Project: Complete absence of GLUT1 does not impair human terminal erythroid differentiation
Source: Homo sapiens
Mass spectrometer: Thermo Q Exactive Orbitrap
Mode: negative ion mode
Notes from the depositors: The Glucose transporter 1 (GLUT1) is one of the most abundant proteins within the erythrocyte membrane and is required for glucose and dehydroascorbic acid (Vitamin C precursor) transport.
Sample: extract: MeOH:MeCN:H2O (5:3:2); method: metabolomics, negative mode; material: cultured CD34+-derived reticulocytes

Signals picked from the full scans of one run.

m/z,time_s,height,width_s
182.9762,42,7.4e3,5
666.8127,42,7.3e3,4
544.8263,42,7.1e3,6
572.8184,42,7.0e3,3
413.9698,42,6.7e3,3
606.9003,42,6.5e3,3
678.8041,42,6.2e3,4
626.7904,42,6.0e3,5
158.9877,42,5.9e3,4
490.8154,42,5.7e3,4
482.9118,42,6.0e4,5
466.9378,42,5.2e4,4
442.9558,42,4.4e4,5
550.8991,42,3.9e4,5
510.9429,42,3.7e4,5
498.8858,42,3.4e4,5
362.9113,42,3.0e4,5
508.9845,42,2.9e4,5
566.8731,42,2.9e4,5
512.9012,42,2.6e4,5
430.8983,42,2.5e4,5
534.9252,42,2.4e4,5
552.8576,42,2.3e4,4
618.8869,42,2.1e4,5
634.8608,42,2.0e4,4
646.9185,42,2.0e4,4
594.9043,42,1.9e4,5
526.9168,42,1.9e4,5
444.9138,42,1.8e4,5
376.9268,42,1.8e4,5
648.8768,42,1.8e4,3
540.9326,42,1.7e4,4
458.9297,42,1.4e4,6
542.8288,42,1.3e4,6
608.9202,42,1.3e4,5
650.8351,42,1.1e4,5
472.9452,42,1.1e4,4
686.8757,42,1.0e4,4
630.9444,42,1.0e4,3
582.8474,42,1.0e4,5
676.9078,42,1.0e4,3
706.8354,42,1.0e4,4
700.8916,42,9.6e3,3
716.8653,42,9.4e3,3
770.8369,42,8.7e3,3
690.9237,42,8.6e3,3
718.8244,42,8.3e3,3
280.9477,42,8.0e3,5
664.8514,42,7.8e3,4
688.8338,42,7.8e3,5
708.7935,42,7.3e3,4
610.8554,42,6.6e3,2
322.9550,42,6.1e3,2
382.9556,42,6.0e3,4
730.8801,42,5.8e3,3
774.8223,42,5.8e3,3
672.8602,42,5.7e3,2
294.9633,42,5.7e3,2
610.8797,42,5.3e3,4
401.9121,42,4.7e3,5
468.8961,43,4.4e4,5
95.0235,43,5.8e3,19
500.8836,43,5.8e3,5
497.9311,43,5.6e3,4
350.8933,43,5.2e3,4
620.8457,43,1.3e4,4
672.8361,43,1.0e4,5
800.8248,43,4.6e3,2
400.9088,44,6.2e4,6
348.8955,44,3.9e4,6
210.9618,44,3.9e4,7
416.8829,44,3.4e4,5
302.9684,44,3.3e4,9
484.8701,44,3.1e4,5
234.9806,44,2.8e4,9
536.8834,44,2.7e4,5
294.9237,44,1.7e4,6
318.9424,44,1.6e4,11
574.8605,44,1.4e4,7
702.8496,44,1.4e4,4
370.9557,44,1.4e4,8
658.8220,44,1.3e4,6
166.9926,44,1.3e4,13
460.8643,44,1.2e4,7
520.8885,44,1.2e4,8
588.8759,44,1.1e4,6
514.8587,44,1.1e4,4
604.8500,44,1.0e4,7
500.8436,44,9.5e3,5
568.8316,44,9.4e3,5
648.7935,44,9.2e3,8
636.8209,44,9.0e3,3
620.8239,44,8.9e3,6
742.7832,44,8.8e3,2
564.8317,44,8.7e3,7
656.8635,44,8.6e3,6
596.8629,44,8.4e3,5
740.8238,44,8.3e3,5
340.8639,44,8.0e3,7
470.8911,44,7.8e3,7
510.8600,44,7.5e3,7
646.8344,44,7.5e3,4
268.8950,44,7.3e3,6
664.7671,44,7.3e3,6
486.8670,44,7.3e3,7
786.8103,44,6.5e3,2
704.8084,44,6.5e3,3
724.8515,44,6.3e3,2
534.9042,44,6.3e3,6
364.8690,44,6.3e3,3
688.8101,44,6.3e3,5
824.7855,44,6.1e3,4
602.8914,44,5.9e3,4
418.8798,44,5.8e3,6
213.0849,44,5.8e3,9
550.8782,44,5.7e3,2
432.8564,44,5.5e3,4
412.8829,44,5.3e3,7
432.8961,44,5.2e3,5
200.9330,44,5.2e3,3
452.9585,44,4.9e3,4
558.8864,44,4.8e3,6
131.0811,44,4.7e3,4
526.8341,44,4.6e3,8
99.0048,44,3.6e4,9
280.9081,44,3.1e4,7
590.8346,44,1.6e4,6
368.9401,44,1.3e4,12
606.8082,44,1.1e4,7
270.8794,44,1.0e4,9
632.8197,44,1.0e4,6
292.9397,44,9.6e3,10
280.9205,44,9.5e3,9
642.8485,44,9.4e3,5
402.9040,44,8.7e3,10
726.8090,44,8.6e3,4
454.9167,44,7.8e3,8
436.9275,44,7.7e3,10
444.8898,44,7.6e3,8
732.7550,44,6.8e3,4
716.7805,44,6.7e3,5
438.9433,44,6.2e3,7
810.7712,44,6.0e3,2
504.9149,44,6.0e3,7
730.7962,44,4.8e3,3
650.7902,44,4.7e3,6
690.7709,44,4.6e3,5
800.7436,44,4.6e3,3
422.9119,45,1.2e4,10
386.9297,45,1.0e4,10
456.8755,45,9.6e3,8
490.8993,45,9.5e3,8
496.8445,45,9.1e3,9
356.9402,45,1.5e4,9
130.9562,45,1.3e4,14
580.8055,45,1.1e4,8
388.8883,45,9.9e3,9
346.9112,45,5.9e3,9
446.8467,45,5.7e3,5
508.8885,45,4.4e3,3
268.9419,45,3.9e3,12
536.8626,46,1.1e4,8
512.8179,46,8.8e3,8
596.7795,46,6.9e3,7
620.7985,46,3.7e3,5
598.7773,46,3.5e3,5
288.9528,46,5.4e4,9
354.9246,46,3.5e4,9
278.9239,46,2.3e4,8
210.9360,46,1.9e4,7
506.8729,46,1.9e4,7
320.9006,46,1.4e4,9
360.8696,46,1.4e4,9
294.8978,46,1.3e4,9
424.9278,46,7.4e3,8
566.8281,46,6.2e3,6
480.8704,46,5.1e3,6
270.8922,46,4.9e3,6
662.7757,46,3.6e3,3
524.8435,46,3.6e3,10
594.7882,46,3.2e3,5
304.9267,47,3.2e4,9
370.8984,47,3.0e4,10
236.9390,47,2.8e4,10
438.8858,47,2.1e4,8
522.8469,47,2.0e4,8
372.9140,47,1.7e4,9
440.9014,47,1.3e4,7
384.9147,47,1.1e4,13
452.9017,47,8.7e3,11
470.8330,47,8.4e3,8
674.7959,47,8.4e3,6
250.9547,47,8.0e3,10
226.9101,47,7.6e3,8
552.8366,47,6.3e3,7
154.9270,47,6.1e3,19
212.9330,47,5.9e3,7
472.8491,47,5.9e3,7
278.9053,47,5.4e3,10
378.8592,47,5.2e3,8
394.9169,47,4.8e3,7
430.8537,47,4.8e3,8
592.8309,47,4.8e3,7
552.8112,47,4.7e3,6
608.8064,47,4.5e3,4
456.8567,47,4.2e3,7
224.9518,47,4.0e3,7
636.7722,47,3.6e3,4
576.7980,47,3.3e3,8
284.8691,47,3.1e3,3
666.7656,47,3.0e3,5
152.9769,47,4.1e4,17
344.8955,47,1.4e4,8
538.8203,47,1.2e4,8
582.8026,47,6.2e3,7
248.0536,47,6.2e3,4
430.8730,47,5.6e3,9
310.8719,47,5.5e3,7
484.8234,47,5.1e3,9
374.8853,47,4.9e3,14
508.8681,47,4.8e3,11
358.9115,47,4.5e3,7
530.7896,47,4.5e3,4
646.8014,47,4.2e3,6
290.9240,47,4.1e3,12
442.8728,47,3.8e3,6
217.0292,47,3.8e3,9
560.8816,47,3.7e3,8
228.9075,47,3.0e3,6
266.8794,47,2.7e3,6
180.0655,48,2.2e4,3
276.9081,48,1.6e4,8
300.9527,48,1.2e4,16
138.0547,48,1.0e4,5
444.8310,48,8.3e3,6
252.9131,48,7.4e3,9
528.7917,48,5.9e3,8
362.8668,48,5.6e3,8
346.8924,48,5.4e3,6
400.8883,48,5.3e3,14
514.8152,48,4.9e3,7
468.8496,48,4.8e3,8
630.8281,48,4.6e3,6
498.8409,48,4.5e3,8
576.8559,48,4.2e3,8
536.8373,48,4.1e3,8
378.8408,48,3.9e3,7
634.7570,48,3.6e3,4
336.8746,48,3.3e3,7
286.9374,48,4.8e4,11
302.9112,48,3.8e4,13
208.9204,48,2.3e4,12
318.8850,48,1.9e4,14
454.8598,48,1.7e4,9
130.0859,48,1.6e4,6
292.8821,48,1.4e4,11
316.9269,48,1.1e4,16
326.9297,48,1.1e4,13
428.8566,48,9.8e3,9
426.8649,48,8.4e3,11
562.8398,48,8.0e3,6
376.8433,48,7.7e3,6
210.9174,48,7.4e3,12
468.8757,48,7.1e3,11
198.0738,48,6.9e3,4
478.8783,48,6.7e3,8
226.8917,48,6.5e3,14
166.0498,48,5.4e3,10
644.7856,48,5.3e3,5
578.8140,48,5.3e3,10
327.0606,48,4.8e3,9
460.8047,48,4.4e3,7
446.8282,48,4.4e3,7
484.8497,48,4.4e3,7
400.8623,48,4.3e3,7
628.8118,48,4.2e3,6
200.8886,48,4.1e3,13
440.8810,48,4.0e3,10
554.7952,48,3.9e3,8
260.8713,48,3.6e3,11
310.8535,48,3.5e3,10
492.8940,48,3.3e3,9
612.8377,48,3.1e3,5
382.9559,48,2.9e3,4
550.7952,48,2.9e3,7
180.9299,48,2.9e3,18
355.9280,48,2.8e3,6
282.8533,48,2.7e3,5
232.9439,48,2.6e3,3
386.8726,49,1.5e4,12
128.9791,49,8.5e3,13
248.9132,49,7.6e3,14
546.8657,49,7.1e3,7
332.8747,49,5.5e3,12
416.8362,49,5.1e3,9
198.8914,49,4.3e3,11
316.9008,49,4.3e3,10
372.8940,49,3.7e3,21
340.9453,49,3.1e3,15
566.7693,49,2.9e3,7
388.8691,49,2.6e3,7
80.9152,49,4.1e3,5
78.9172,49,4.0e3,6
600.8167,49,2.8e3,7
574.8396,49,2.2e3,7
224.8945,50,1.3e4,16
510.8259,50,4.9e3,9
442.8387,50,4.3e3,10
398.9295,50,2.4e3,11
384.8884,50,2.1e3,4
234.9233,50,5.1e4,17
258.9421,50,2.0e4,14
342.9035,50,1.1e4,14
168.9509,50,9.9e3,18
180.9252,50,9.6e3,23
358.8776,50,8.4e3,14
308.8561,50,8.0e3,12
410.8910,50,7.9e3,11
332.9009,50,6.5e3,16
294.8794,50,6.4e3,10
560.8239,50,5.0e3,8
76.9573,50,4.8e3,14
746.1371,50,3.2e3,3
482.8076,50,3.1e3,9
527.9699,50,3.0e3,9
494.8521,51,8.3e3,7
108.9004,51,5.4e3,18
476.8626,51,3.9e3,12
222.9361,51,3.2e3,20
131.0812,51,2.7e3,15
145.9484,51,2.6e3,19
166.0430,51,2.2e3,5
424.9068,51,4.1e3,10
264.8874,52,6.9e3,15
408.8753,52,6.8e3,12
334.8589,52,6.1e3,14
146.9817,52,5.1e3,16
402.8463,52,5.0e3,13
356.9193,52,4.8e3,15
492.8364,52,4.7e3,9
280.8612,52,4.4e3,12
110.8975,52,4.1e3,17
182.9222,52,3.2e3,17
414.8207,52,3.1e3,8
198.8964,52,2.9e3,13
169.0859,52,2.8e3,14
123.9792,52,2.7e3,20
606.7631,52,2.1e3,3
190.9540,52,2.9e4,24
232.9650,52,1.4e4,22
290.8902,52,9.3e3,19
196.8992,52,6.4e3,25
424.8493,52,6.1e3,11
236.9216,52,4.6e3,9
346.8330,52,3.0e3,16
250.9104,52,2.8e3,12
370.8775,52,2.5e3,23
238.8844,52,2.4e3,9
242.8661,52,1.9e3,21
216.8627,52,1.8e3,4
278.8455,53,3.4e3,23
508.8102,53,3.1e3,5
272.9580,53,5.6e3,10
392.9015,53,4.1e3,12
296.9191,53,3.3e3,28
214.8656,53,3.3e3,10
148.9788,53,2.3e3,10
414.9028,53,2.1e3,4
74.9603,54,9.5e3,21
302.8642,54,3.9e3,11
398.8464,54,3.0e3,13
440.8230,54,2.9e3,12
274.8854,54,2.4e3,15
318.8382,54,2.6e3,10
370.8517,54,2.4e3,12
111.0073,54,2.2e3,17
84.0268,54,2.1e3,11
266.8850,54,2.0e3,12
340.8878,55,8.1e3,14
356.8619,55,6.6e3,15
312.8932,55,6.3e3,24
324.9141,55,4.9e3,13
184.9149,55,4.4e3,20
304.9065,55,3.7e3,13
464.8414,55,3.0e3,10
232.9440,55,2.3e3,16
220.9181,55,2.1e3,4
99.0072,55,2.0e3,33
144.9728,55,1.9e3,7
184.9847,55,1.8e3,4
206.9282,55,2.0e4,29
274.9163,55,1.6e4,15
248.9392,55,1.2e4,25
131.0699,55,9.4e3,12
222.9023,55,7.7e3,32
288.8745,55,7.4e3,25
118.9502,55,4.4e3,20
306.8979,55,3.4e3,15
374.8514,55,3.3e3,15
306.8640,55,3.2e3,15
